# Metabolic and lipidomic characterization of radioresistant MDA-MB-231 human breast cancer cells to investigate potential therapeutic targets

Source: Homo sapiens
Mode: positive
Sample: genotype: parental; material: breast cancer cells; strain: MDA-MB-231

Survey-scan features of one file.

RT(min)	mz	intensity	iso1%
1.83	835.0	1.9e4	-
1.83	896.9	1.8e4	-
1.83	622.9	1.8e4	-
1.83	782.5	3.4e4	-
1.83	609.5	2.6e4	-
1.83	706.5	2.0e4	-
1.83	823.7	2.0e4	-
1.83	718.8	1.9e4	-
1.83	846.9	1.8e4	-
1.83	811.6	1.7e4	-
1.83	763.5	1.6e4	-
1.83	609.2	3.3e4	-
1.83	817.0	3.3e4	-
1.83	531.9	2.0e4	-
1.83	744.4	2.0e4	-
1.83	595.3	3.4e4	-
1.83	746.5	3.0e4	50
1.83	748.5	1.8e4	-
1.83	585.2	2.4e4	-
1.83	564.3	2.2e4	-
1.83	823.2	2.2e4	-
1.83	833.8	1.9e4	-
1.84	632.9	1.9e4	-
1.84	825.9	1.8e4	-
1.84	748.4	1.7e4	66
1.84	959.4	1.7e4	-
1.84	1035.9	2.3e4	-
1.84	783.7	2.2e4	-
1.84	590.7	2.1e4	-
1.84	579.8	2.0e4	-
1.84	597.2	1.7e4	-
1.84	707.5	1.7e4	-
1.84	613.0	2.3e4	-
1.84	612.1	2.3e4	-
1.84	640.6	2.0e4	-
1.84	772.7	1.7e4	-
1.84	808.6	2.3e4	-
1.84	834.5	2.2e4	-
1.84	1168.2	1.9e4	-
1.84	580.5	1.7e4	-
1.84	746.5	2.9e4	-
1.84	721.2	2.1e4	-
1.84	684.1	2.1e4	-
1.84	796.8	1.9e4	-
1.84	1038.4	1.8e4	71
1.84	1039.8	1.8e4	-
1.84	628.6	1.7e4	-
1.85	815.1	2.4e4	-
1.85	895.6	2.0e4	-
1.85	639.5	1.9e4	-
1.85	633.1	1.9e4	65
1.85	579.9	1.8e4	-
1.85	782.5	2.8e4	-
1.85	522.7	2.2e4	-
1.85	522.5	2.0e4	-
1.85	842.4	1.8e4	63
1.85	1169.3	1.7e4	-
1.85	985.3	2.4e4	-
1.85	831.3	1.8e4	-
1.85	613.9	1.6e4	-
1.85	758.2	2.7e4	-
1.85	798.9	2.0e4	-
1.85	564.2	2.0e4	-
1.85	824.6	2.0e4	-
1.85	750.3	1.8e4	-
1.85	639.2	1.7e4	-
1.85	822.7	2.3e4	-
1.85	810.5	2.1e4	-
1.85	833.7	2.0e4	-
1.85	591.1	2.0e4	-
1.85	1099.8	1.9e4	-
1.85	1059.4	1.7e4	-
1.86	1036.0	2.4e4	-
1.86	625.5	2.1e4	-
1.86	520.8	1.6e4	-
1.86	733.9	2.5e4	-
1.86	607.7	2.3e4	-
1.86	613.0	2.1e4	-
1.86	744.5	1.7e4	-
1.86	598.7	2.1e4	-
1.86	596.9	2.0e4	-
1.86	895.3	1.9e4	-
1.86	1034.9	1.8e4	94
1.86	600.8	1.7e4	-
1.86	591.0	1.7e4	-
1.86	648.7	1.7e4	-
1.86	814.1	1.7e4	-
1.86	789.4	3.3e4	-
1.86	812.6	2.2e4	-
1.86	791.3	1.9e4	-
1.86	639.5	1.9e4	-
1.86	805.9	1.8e4	-
1.86	778.2	1.7e4	-
1.86	734.5	3.3e4	-
1.86	706.6	2.2e4	53
1.86	607.0	1.9e4	-
1.86	1087.8	1.9e4	-
1.86	824.1	1.7e4	-
1.87	615.0	2.9e4	-
1.87	706.5	2.1e4	-
1.87	836.3	1.9e4	-
1.87	986.7	1.7e4	-
1.87	643.4	1.7e4	64
1.87	522.1	1.6e4	-
1.87	833.3	2.2e4	-
1.87	632.2	1.7e4	-
1.87	897.0	2.4e4	-
1.87	774.9	2.4e4	-
1.87	782.7	2.3e4	-
1.87	777.2	2.0e4	-
1.87	757.8	1.9e4	-
1.87	812.1	1.8e4	-
1.87	563.9	1.7e4	-
1.87	718.3	2.2e4	-
1.87	1041.7	2.0e4	-
1.87	565.3	1.8e4	-
1.87	616.2	1.7e4	-
1.87	721.5	2.2e4	-
1.87	772.6	2.0e4	-
1.87	810.3	1.7e4	-
1.88	609.8	3.2e4	-
1.88	1013.8	2.8e4	-
1.88	626.2	2.1e4	-
1.88	687.2	1.9e4	-
1.88	687.5	1.7e4	-
1.88	642.9	1.7e4	-
1.88	804.8	2.7e4	-
1.88	816.4	2.6e4	-
1.88	817.8	2.4e4	-
1.88	594.0	2.3e4	-
1.88	772.8	2.0e4	-
1.88	824.3	1.9e4	-
1.88	747.5	1.8e4	-
1.88	685.2	1.8e4	-
1.88	895.7	2.2e4	87
1.88	806.6	2.2e4	-
1.88	504.6	1.9e4	-
1.88	523.2	1.7e4	-
1.89	684.7	1.9e4	-
1.89	1033.9	1.9e4	-
1.89	639.9	1.8e4	-
1.89	841.0	1.7e4	-
1.89	579.5	2.2e4	-
1.89	733.9	2.0e4	-
1.89	795.7	1.9e4	-
1.89	1040.6	1.7e4	85
1.89	960.9	1.7e4	-
1.89	796.8	2.3e4	-
1.89	822.5	2.0e4	-
1.89	622.6	1.8e4	-
1.89	746.6	3.2e4	-
1.89	596.0	2.6e4	58
1.89	783.4	2.2e4	-
1.89	624.6	2.2e4	-
1.89	777.2	2.1e4	72
1.89	834.1	2.1e4	-
1.89	1058.6	2.0e4	-
1.89	793.4	1.8e4	-
1.90	811.0	2.2e4	-
1.90	894.8	1.9e4	-
1.90	730.6	1.8e4	64
1.90	1014.7	1.7e4	-
1.90	578.9	3.4e4	-
1.90	595.7	3.1e4	-
1.90	609.8	2.6e4	-
1.90	508.7	2.5e4	-
1.90	628.0	2.1e4	-
1.90	813.7	1.8e4	-
1.90	828.4	1.6e4	76
1.90	680.0	2.7e4	-
1.90	734.9	1.8e4	-
1.90	1043.0	1.7e4	103
1.91	594.3	2.6e4	-
1.91	794.4	2.0e4	-
1.91	564.2	1.8e4	-
1.91	792.2	1.7e4	-
1.91	648.6	1.7e4	-
1.91	537.2	1.6e4	-
1.91	595.6	2.2e4	-
1.91	823.4	2.0e4	-
1.91	1041.1	1.7e4	76
1.91	532.2	2.9e4	-
1.91	704.6	2.1e4	-
1.91	986.2	1.8e4	-
1.91	623.4	1.8e4	-
1.91	565.0	1.7e4	-
1.91	585.1	2.6e4	-
1.91	703.7	2.2e4	-
1.91	808.5	2.1e4	-
1.91	985.6	2.0e4	-
1.91	684.1	2.7e4	-
1.91	822.9	2.1e4	-
1.91	643.1	1.9e4	-
1.91	591.8	1.7e4	-
1.91	809.2	1.6e4	-
1.92	775.2	2.5e4	-
1.92	834.5	2.0e4	-
1.92	1033.9	1.8e4	-
1.92	508.6	2.8e4	-
1.92	562.4	1.9e4	-
1.92	811.4	2.2e4	-
1.92	744.6	1.7e4	-
1.92	614.5	1.7e4	-
1.92	821.0	2.3e4	-
1.92	784.1	1.8e4	-
1.92	762.6	3.1e4	-
1.92	1036.4	2.0e4	88
1.92	809.7	1.9e4	-
1.93	806.4	1.7e4	-
1.93	833.1	1.7e4	-
1.93	616.5	1.7e4	-
1.93	817.4	2.6e4	-
1.93	593.7	1.9e4	-
1.93	626.1	1.9e4	-
1.93	1128.5	1.8e4	-
1.93	814.4	2.9e4	-
1.93	576.7	2.7e4	-
1.93	824.7	2.1e4	-
1.93	577.5	1.9e4	-
1.93	599.0	1.9e4	-
1.93	720.9	2.3e4	-
1.93	640.8	2.2e4	-
1.93	830.8	2.1e4	-
1.93	795.6	2.1e4	-
1.93	986.2	1.9e4	-
1.93	719.5	1.8e4	-
1.94	595.6	2.1e4	-
1.94	1044.4	1.7e4	-
1.94	746.7	2.9e4	-
1.94	734.6	2.7e4	-
1.94	627.4	2.4e4	-
1.94	688.8	1.7e4	-
1.94	798.5	2.2e4	-
1.94	596.3	1.9e4	-
1.94	797.1	2.2e4	72
1.94	748.5	1.9e4	-
1.94	480.7	1.8e4	-
1.94	591.5	1.7e4	-
1.94	1036.3	1.9e4	-
1.94	850.5	1.7e4	-
1.95	762.2	2.1e4	-
1.95	776.4	2.0e4	-
1.95	718.7	1.6e4	-
1.95	1034.9	2.1e4	-
1.95	480.5	1.8e4	-
1.95	750.4	1.6e4	-
1.95	985.2	2.2e4	-
1.95	641.9	2.0e4	-
1.95	580.8	1.9e4	51
1.95	808.8	1.8e4	-
1.95	806.4	1.8e4	-
1.96	577.1	2.5e4	-
1.96	831.7	1.8e4	-
1.96	782.6	3.3e4	-
1.96	563.4	2.7e4	57
1.96	1034.2	2.0e4	-
1.96	798.7	2.5e4	-
1.96	676.9	2.2e4	-
1.96	617.2	1.8e4	-
1.96	1013.8	3.2e4	-
1.96	668.1	1.9e4	-
1.97	1039.2	2.1e4	-
1.97	1057.4	1.7e4	-
1.97	733.5	2.9e4	-
1.97	734.9	2.0e4	-
1.97	1070.3	1.7e4	-
1.97	623.6	1.7e4	-
1.97	775.7	2.1e4	-
1.97	748.7	2.0e4	63
1.97	1037.0	1.9e4	-
1.97	777.5	1.7e4	-
1.97	797.5	1.9e4	-
1.97	808.8	1.9e4	-
1.98	747.7	2.2e4	-
1.98	783.5	1.7e4	-
1.98	759.1	3.1e4	-
1.98	984.7	1.7e4	-
1.98	814.3	1.8e4	-
1.98	792.9	1.7e4	-
1.98	904.4	1.8e4	-
